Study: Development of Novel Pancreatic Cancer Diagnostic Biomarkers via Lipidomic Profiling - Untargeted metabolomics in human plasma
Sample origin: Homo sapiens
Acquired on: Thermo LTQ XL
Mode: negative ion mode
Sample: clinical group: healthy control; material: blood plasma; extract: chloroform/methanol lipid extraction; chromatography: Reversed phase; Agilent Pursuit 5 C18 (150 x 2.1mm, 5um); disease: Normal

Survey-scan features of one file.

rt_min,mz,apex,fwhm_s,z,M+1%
17.95,150.9,7.0e4,5,-,-
17.97,175.0,7.3e5,11,-,-
17.97,148.9,1.6e5,9,-,-
17.97,278.9,9.0e4,4,-,-
17.97,304.9,8.8e4,6,-,-
17.97,191.9,6.6e4,9,-,-
17.99,170.8,5.8e4,16,-,-
18.02,154.9,5.7e4,44,-,-
18.24,170.9,9.1e4,17,-,-
18.28,121.9,3.9e4,17,-,-
18.35,191.9,3.7e4,11,-,-
18.44,91.0,1.8e5,7,-,-
18.44,147.0,1.5e5,70,-,-
18.44,119.9,1.3e5,70,-,-
18.44,94.9,9.2e4,51,-,-
18.44,92.9,7.1e4,66,-,-
18.51,148.9,3.3e4,9,-,-
18.61,191.9,3.4e4,8,-,-
18.73,91.0,1.6e5,5,-,-
19.23,91.0,1.8e5,6,-,-
19.75,91.0,1.4e5,19,-,-
